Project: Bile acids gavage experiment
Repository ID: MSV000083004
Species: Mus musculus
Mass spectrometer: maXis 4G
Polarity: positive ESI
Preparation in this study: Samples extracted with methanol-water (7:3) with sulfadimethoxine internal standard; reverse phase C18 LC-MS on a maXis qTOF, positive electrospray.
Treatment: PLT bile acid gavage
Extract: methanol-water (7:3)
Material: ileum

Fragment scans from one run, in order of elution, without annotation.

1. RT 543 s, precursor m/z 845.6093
No.;Peak m/z;Relative
1;137.059;6
2;140.042;4
3;184.073;12
4;191.129;7
5;213.117;7
6;283.248;4
7;421.221;4
8;421.290;15
9;423.191;4
10;447.239;4
11;447.306;100
12;448.310;27
13;449.314;7
14;841.487;4

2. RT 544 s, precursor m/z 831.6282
No.;Peak m/z;Relative
1;89.065;4
2;123.046;4
3;146.984;5
4;184.073;17
5;207.997;4
6;264.267;3
7;406.320;4
8;407.315;12
9;447.305;100
10;448.310;32
11;449.313;8
12;475.269;3
13;650.582;3
14;828.551;3

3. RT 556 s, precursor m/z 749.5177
No.;Peak m/z;Relative
1;181.093;10
2;184.073;65
3;185.080;16
4;205.142;9
5;213.121;8
6;265.252;14
7;299.074;8
8;310.137;10
9;351.248;52
10;377.263;17
11;421.253;50
12;422.258;16
13;605.542;9
14;749.515;100

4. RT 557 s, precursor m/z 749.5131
No.;Peak m/z;Relative
1;133.090;10
2;184.073;100
3;270.977;17
4;279.114;6
5;309.132;12
6;351.249;33
7;352.223;7
8;352.253;17
9;377.259;17
10;378.269;12
11;421.253;42
12;422.256;19
13;605.560;10
14;749.516;47

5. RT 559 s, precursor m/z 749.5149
No.;Peak m/z;Relative
1;107.077;8
2;125.058;8
3;149.000;6
4;184.074;100
5;185.072;13
6;187.112;7
7;245.114;6
8;337.161;7
9;367.133;7
10;389.150;6
11;403.213;7
12;421.210;7
13;421.249;17
14;749.520;27

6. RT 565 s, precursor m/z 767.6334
No.;Peak m/z;Relative
1;146.983;2
2;184.076;1
3;313.270;1
4;367.316;55
5;368.321;13
6;369.322;1
7;423.306;100
8;424.310;24
9;425.313;3
10;481.266;1
11;483.281;1

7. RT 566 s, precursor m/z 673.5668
No.;Peak m/z;Relative
1;132.992;1
2;221.116;2
3;237.109;1
4;237.141;1
5;327.108;1
6;329.241;100
7;330.245;21
8;331.250;3
9;367.315;25
10;368.321;4
11;389.295;10
12;390.305;2
13;670.493;2
14;671.487;5

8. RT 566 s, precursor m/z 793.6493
No.;Peak m/z;Relative
1;184.074;1
2;367.316;22
3;368.319;4
4;449.321;100
5;450.324;29
6;451.325;3

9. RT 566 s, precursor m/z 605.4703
No.;Peak m/z;Relative
1;181.083;2
2;227.067;1
3;307.223;41
4;308.222;5
5;309.122;7
6;309.225;2
7;310.132;1
8;321.115;1
9;321.239;22
10;322.243;4
11;323.183;1
12;336.189;1
13;341.298;1
14;605.472;100

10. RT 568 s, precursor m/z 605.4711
No.;Peak m/z;Relative
1;307.224;33
2;308.229;5
3;309.124;1
4;309.232;1
5;321.239;16
6;322.242;3
7;605.474;100

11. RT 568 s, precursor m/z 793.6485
No.;Peak m/z;Relative
1;177.115;2
2;184.074;5
3;185.084;2
4;237.120;3
5;339.136;2
6;367.318;19
7;368.315;4
8;393.323;2
9;449.244;2
10;449.322;100
11;450.323;22
12;451.328;5
13;481.272;2
14;606.549;2

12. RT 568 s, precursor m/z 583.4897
No.;Peak m/z;Relative
1;95.092;6
2;109.106;5
3;135.120;4
4;137.099;5
5;151.111;4
6;161.139;4
7;175.151;4
8;217.193;15
9;235.207;12
10;253.214;4
11;271.136;4
12;285.242;4
13;299.138;100
14;300.141;20

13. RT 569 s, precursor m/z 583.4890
No.;Peak m/z;Relative
1;121.103;7
2;123.118;3
3;135.120;6
4;137.096;3
5;153.130;4
6;179.141;3
7;193.194;3
8;217.202;8
9;235.205;10
10;236.207;4
11;237.110;5
12;283.264;3
13;299.139;100
14;300.143;12

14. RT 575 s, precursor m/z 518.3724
No.;Peak m/z;Relative
1;125.069;2
2;134.998;3
3;177.091;2
4;249.069;8
5;305.127;21
6;306.135;9
7;361.190;100
8;362.196;21
9;417.255;31
10;418.263;5
11;419.259;4
12;473.263;3
13;473.315;18
14;474.325;4

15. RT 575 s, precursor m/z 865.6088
No.;Peak m/z;Relative
1;205.146;3
2;207.995;5
3;266.126;3
4;385.265;6
5;393.295;82
6;394.302;18
7;395.296;6
8;396.166;4
9;455.224;3
10;495.219;7
11;495.296;100
12;496.298;22
13;497.315;4
14;865.611;4

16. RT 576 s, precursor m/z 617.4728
No.;Peak m/z;Relative
1;138.148;7
2;195.102;8
3;216.037;7
4;287.128;7
5;333.270;7
6;481.266;24
7;482.272;6
8;483.236;7
9;483.285;11
10;557.469;6
11;615.480;8
12;615.517;7
13;615.579;10
14;617.472;100

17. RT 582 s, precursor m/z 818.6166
No.;Peak m/z;Relative
1;99.081;5
2;165.089;5
3;184.075;26
4;185.076;7
5;222.147;7
6;323.106;5
7;347.262;5
8;371.235;6
9;421.228;6
10;462.267;5
11;481.279;100
12;482.286;33
13;483.296;11
14;499.292;9

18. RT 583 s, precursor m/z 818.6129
No.;Peak m/z;Relative
1;145.123;10
2;184.073;32
3;185.157;5
4;249.173;7
5;295.148;6
6;309.131;5
7;344.223;5
8;481.281;100
9;482.285;37
10;483.246;5
11;483.289;8
12;499.287;6
13;520.247;7
14;656.617;5

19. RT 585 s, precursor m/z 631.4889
No.;Peak m/z;Relative
1;93.077;4
2;135.001;4
3;136.008;4
4;167.082;4
5;195.100;4
6;226.954;6
7;321.238;61
8;322.209;4
9;322.245;19
10;333.237;100
11;334.238;18
12;345.239;4
13;497.246;5
14;631.480;19

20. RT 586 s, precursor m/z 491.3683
No.;Peak m/z;Relative
1;110.109;6
2;132.105;9
3;134.040;6
4;134.976;6
5;137.062;8
6;138.070;6
7;141.095;6
8;149.019;6
9;181.080;9
10;321.159;6
11;341.297;6
12;373.309;6
13;489.352;9
14;491.367;100

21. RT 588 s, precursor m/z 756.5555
No.;Peak m/z;Relative
1;103.020;3
2;133.091;3
3;134.994;2
4;165.100;2
5;180.078;3
6;180.120;2
7;184.074;32
8;323.191;3
9;329.169;2
10;337.273;2
11;461.310;3
12;481.275;3
13;713.460;2
14;756.557;100

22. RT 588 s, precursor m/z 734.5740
No.;Peak m/z;Relative
1;184.076;35
2;264.268;23
3;272.258;14
4;282.279;62
5;283.277;26
6;300.286;19
7;536.498;19
8;537.493;7
9;554.510;100
10;555.518;28
11;556.522;16
12;572.522;42
13;573.536;15
14;574.532;7

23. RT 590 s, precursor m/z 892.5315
No.;Peak m/z;Relative
1;177.113;9
2;184.069;5
3;191.107;6
4;192.130;6
5;199.092;6
6;262.040;5
7;416.259;5
8;505.232;16
9;714.837;5
10;755.463;6
11;756.559;100
12;757.565;65
13;758.554;9
14;825.374;5

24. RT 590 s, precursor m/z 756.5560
No.;Peak m/z;Relative
1;184.074;7
2;756.558;100

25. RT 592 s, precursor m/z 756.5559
No.;Peak m/z;Relative
1;164.920;1
2;169.089;1
3;178.024;1
4;184.075;5
5;193.078;1
6;223.089;1
7;232.909;1
8;237.110;1
9;296.153;1
10;311.140;1
11;481.253;1
12;502.337;1
13;687.507;1
14;756.559;100

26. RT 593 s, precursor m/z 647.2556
No.;Peak m/z;Relative
1;123.045;6
2;128.112;7
3;135.005;7
4;142.942;16
5;158.963;6
6;164.922;100
7;166.917;6
8;184.892;8
9;221.154;6
10;232.909;50
11;251.130;6
12;279.114;8
13;378.170;6
14;645.539;6

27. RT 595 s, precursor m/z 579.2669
No.;Peak m/z;Relative
1;115.081;7
2;142.945;38
3;149.087;8
4;164.922;100
5;166.919;15
6;185.053;6
7;207.135;8
8;211.028;8
9;280.126;6
10;307.145;6
11;323.143;7
12;398.868;7
13;479.408;7
14;517.429;6

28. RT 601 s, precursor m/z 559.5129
No.;Peak m/z;Relative
1;134.994;5
2;138.071;5
3;187.116;7
4;195.098;7
5;205.047;5
6;222.119;5
7;256.886;5
8;261.148;5
9;363.025;5
10;389.261;6
11;467.251;5
12;503.278;7
13;557.447;7
14;559.514;100

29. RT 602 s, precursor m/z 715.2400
No.;Peak m/z;Relative
1;87.076;7
2;123.048;9
3;164.924;77
4;166.924;7
5;194.100;7
6;232.908;100
7;237.104;9
8;238.107;7
9;300.890;12
10;313.126;8
11;511.282;8
12;536.504;10
13;538.511;9
14;686.370;7

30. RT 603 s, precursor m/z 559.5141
No.;Peak m/z;Relative
1;95.088;4
2;134.063;4
3;135.002;7
4;149.134;3
5;181.081;5
6;251.126;3
7;267.118;4
8;311.141;7
9;330.885;4
10;357.418;4
11;360.178;4
12;487.262;4
13;557.429;4
14;559.516;100

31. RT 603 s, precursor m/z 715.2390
No.;Peak m/z;Relative
1;142.943;15
2;145.126;6
3;164.924;58
4;197.088;7
5;226.956;8
6;232.907;100
7;264.261;13
8;270.983;6
9;282.283;8
10;301.091;7
11;315.008;6
12;433.284;8
13;538.508;15
14;647.252;10

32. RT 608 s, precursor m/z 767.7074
No.;Peak m/z;Relative
1;137.065;6
2;164.011;7
3;184.075;11
4;191.028;6
5;193.087;6
6;223.089;8
7;236.159;6
8;270.983;9
9;279.086;7
10;367.132;6
11;395.350;100
12;396.354;17
13;435.186;6
14;477.290;6

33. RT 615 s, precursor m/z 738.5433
No.;Peak m/z;Relative
1;157.120;5
2;164.934;4
3;171.106;5
4;179.070;4
5;181.084;6
6;202.980;4
7;206.911;4
8;237.105;6
9;249.110;6
10;251.130;4
11;311.116;4
12;347.191;4
13;493.212;5
14;738.545;100

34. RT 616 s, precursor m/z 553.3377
No.;Peak m/z;Relative
1;125.137;2
2;142.942;22
3;193.079;2
4;298.347;3
5;322.871;2
6;441.216;17
7;442.216;7
8;483.278;2
9;497.276;100
10;498.279;23
11;499.280;4
12;515.317;2
13;550.626;40
14;551.625;25

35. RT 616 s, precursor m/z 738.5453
No.;Peak m/z;Relative
1;123.046;3
2;175.035;3
3;195.107;3
4;226.947;3
5;238.115;4
6;240.015;3
7;295.181;3
8;299.185;3
9;439.282;3
10;440.199;3
11;463.242;3
12;551.318;3
13;735.509;5
14;738.547;100

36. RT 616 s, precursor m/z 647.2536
No.;Peak m/z;Relative
1;142.943;28
2;164.922;100
3;176.069;8
4;177.095;6
5;191.114;7
6;226.953;7
7;232.908;62
8;277.100;6
9;319.286;6
10;337.165;6
11;362.219;7
12;367.136;7
13;511.273;8
14;645.503;13

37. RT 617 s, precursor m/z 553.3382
No.;Peak m/z;Relative
1;135.010;9
2;142.940;91
3;193.083;10
4;251.132;7
5;279.115;7
6;298.340;10
7;441.214;29
8;483.269;10
9;497.276;76
10;498.283;23
11;499.280;11
12;550.627;100
13;551.627;42
14;551.699;7

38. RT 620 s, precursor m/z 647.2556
No.;Peak m/z;Relative
1;135.005;14
2;142.940;12
3;164.922;100
4;175.037;7
5;179.068;6
6;181.085;7
7;191.036;7
8;232.912;68
9;240.916;7
10;251.128;6
11;295.157;8
12;315.130;6
13;334.906;7
14;352.939;7

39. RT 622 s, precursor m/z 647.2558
No.;Peak m/z;Relative
1;135.009;9
2;142.946;7
3;158.967;10
4;163.148;12
5;164.895;9
6;164.923;100
7;166.918;9
8;182.933;9
9;232.903;45
10;233.910;9
11;234.898;7
12;269.136;10
13;270.979;7
14;581.376;9

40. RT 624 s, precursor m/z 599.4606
No.;Peak m/z;Relative
1;135.007;6
2;137.063;3
3;158.966;6
4;191.111;3
5;203.097;3
6;205.049;5
7;226.954;3
8;270.979;5
9;325.145;4
10;349.252;4
11;366.193;4
12;543.527;4
13;599.460;100

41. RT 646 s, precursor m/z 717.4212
No.;Peak m/z;Relative
1;134.989;6
2;151.118;7
3;164.929;9
4;193.157;11
5;197.083;10
6;232.909;14
7;295.148;9
8;312.035;7
9;328.232;16
10;421.246;7
11;441.213;8
12;497.281;100
13;498.284;26
14;717.430;29

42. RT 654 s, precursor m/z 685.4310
No.;Peak m/z;Relative
1;123.120;10
2;135.002;12
3;137.058;8
4;181.089;10
5;197.078;8
6;237.106;11
7;251.117;12
8;319.198;7
9;361.269;8
10;481.262;12
11;483.275;8
12;617.512;13
13;683.568;9
14;685.435;100

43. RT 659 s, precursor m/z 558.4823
No.;Peak m/z;Relative
1;100.119;8
2;123.044;6
3;135.007;14
4;153.124;6
5;158.153;6
6;158.965;8
7;176.069;8
8;181.087;11
9;195.099;6
10;218.914;7
11;223.104;6
12;247.156;6
13;385.297;7
14;558.481;100

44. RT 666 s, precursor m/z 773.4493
No.;Peak m/z;Relative
1;181.082;5
2;184.082;5
3;197.081;7
4;355.138;5
5;385.186;5
6;476.193;5
7;481.260;5
8;637.409;11
9;637.482;100
10;638.486;29
11;639.436;8
12;639.487;14
13;659.463;5
14;769.667;5

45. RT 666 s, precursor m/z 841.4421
No.;Peak m/z;Relative
1;90.980;10
2;123.049;5
3;139.076;5
4;158.966;67
5;226.952;100
6;227.962;12
7;238.076;5
8;362.924;6
9;442.243;5
10;457.218;5
11;505.231;9
12;563.378;5
13;637.475;6
14;839.582;5

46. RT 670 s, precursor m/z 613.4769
No.;Peak m/z;Relative
1;105.001;5
2;135.009;8
3;198.089;6
4;217.045;7
5;223.093;8
6;251.085;7
7;270.974;13
8;272.012;6
9;281.138;6
10;283.260;8
11;335.183;6
12;481.261;7
13;611.461;11
14;613.479;100

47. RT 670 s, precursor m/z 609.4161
No.;Peak m/z;Relative
1;123.045;21
2;181.085;18
3;200.948;24
4;226.956;31
5;245.229;19
6;261.213;18
7;263.234;23
8;264.238;24
9;270.977;29
10;325.152;23
11;339.171;20
12;542.449;20
13;607.332;19
14;609.423;100

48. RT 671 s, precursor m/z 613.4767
No.;Peak m/z;Relative
1;99.087;2
2;135.006;5
3;139.080;2
4;167.032;2
5;181.084;2
6;185.116;2
7;195.100;3
8;270.974;5
9;309.161;3
10;310.059;2
11;325.150;2
12;557.487;3
13;611.422;2
14;613.477;100

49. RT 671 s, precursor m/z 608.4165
No.;Peak m/z;Relative
1;124.050;4
2;141.123;4
3;179.104;4
4;191.149;4
5;196.106;5
6;200.952;8
7;209.079;8
8;229.078;6
9;273.068;4
10;283.267;6
11;295.153;5
12;309.170;5
13;605.485;4
14;608.418;100

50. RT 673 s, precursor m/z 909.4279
No.;Peak m/z;Relative
1;158.964;10
2;193.084;3
3;209.079;3
4;226.951;100
5;227.957;7
6;237.113;3
7;294.937;18
8;297.046;3
9;297.170;3
10;371.163;3
11;430.889;3
12;481.287;4
13;637.460;6
14;639.493;5

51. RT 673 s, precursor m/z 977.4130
No.;Peak m/z;Relative
1;158.967;10
2;218.919;4
3;226.951;100
4;228.958;4
5;270.969;4
6;287.098;4
7;353.194;4
8;362.280;4
9;362.932;12
10;430.924;4
11;601.477;5
12;906.748;5
13;907.788;6
14;908.768;5

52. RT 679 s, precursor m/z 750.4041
No.;Peak m/z;Relative
1;157.126;4
2;173.022;3
3;175.165;4
4;270.981;6
5;295.147;4
6;474.931;5
7;611.464;5
8;618.532;4
9;709.380;100
10;710.380;46
11;711.307;5
12;711.380;54
13;712.380;23
14;713.382;6

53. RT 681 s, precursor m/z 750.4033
No.;Peak m/z;Relative
1;90.982;3
2;111.087;3
3;208.107;3
4;237.106;4
5;270.973;4
6;297.129;3
7;309.174;4
8;361.268;3
9;481.256;4
10;617.501;3
11;709.373;100
12;710.374;51
13;711.375;64
14;712.378;25

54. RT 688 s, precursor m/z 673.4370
No.;Peak m/z;Relative
1;137.070;8
2;149.088;7
3;193.092;8
4;211.098;6
5;223.087;8
6;237.102;9
7;251.132;16
8;295.143;7
9;309.167;9
10;385.186;7
11;605.450;100
12;606.455;25
13;607.457;11
14;613.550;8

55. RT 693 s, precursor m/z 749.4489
No.;Peak m/z;Relative
1;123.042;6
2;158.968;10
3;207.069;7
4;226.956;7
5;268.162;5
6;295.154;6
7;613.399;7
8;613.473;100
9;614.476;50
10;615.475;8
11;709.377;92
12;710.377;42
13;711.381;27
14;712.383;7

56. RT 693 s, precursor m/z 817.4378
No.;Peak m/z;Relative
1;90.979;14
2;123.044;5
3;158.966;65
4;217.184;5
5;226.950;100
6;269.122;5
7;273.119;6
8;287.017;7
9;307.215;7
10;325.162;5
11;340.135;7
12;343.132;5
13;406.957;5
14;613.476;7

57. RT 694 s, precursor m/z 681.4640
No.;Peak m/z;Relative
1;90.985;3
2;123.047;2
3;135.003;2
4;181.077;3
5;193.086;2
6;270.971;2
7;299.198;3
8;325.204;2
9;337.193;2
10;365.192;2
11;495.270;3
12;613.478;100
13;614.485;42
14;615.487;11

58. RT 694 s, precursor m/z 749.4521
No.;Peak m/z;Relative
1;135.007;6
2;158.965;5
3;197.077;5
4;237.108;3
5;341.209;4
6;385.225;3
7;549.237;4
8;613.375;5
9;613.480;100
10;614.487;44
11;615.473;13
12;709.378;56
13;710.378;21
14;711.382;29

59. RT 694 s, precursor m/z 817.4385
No.;Peak m/z;Relative
1;90.982;14
2;158.968;73
3;159.974;5
4;160.037;7
5;167.059;5
6;197.115;6
7;211.094;6
8;223.129;5
9;226.951;100
10;227.955;5
11;229.045;4
12;305.153;5
13;335.247;4
14;814.213;5

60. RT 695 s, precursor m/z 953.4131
No.;Peak m/z;Relative
1;90.976;5
2;158.966;7
3;226.921;12
4;226.953;100
5;237.108;4
6;270.974;7
7;298.979;4
8;362.924;12
9;363.165;5
10;501.264;5
11;505.245;5
12;577.212;4
13;613.489;5
14;883.741;6
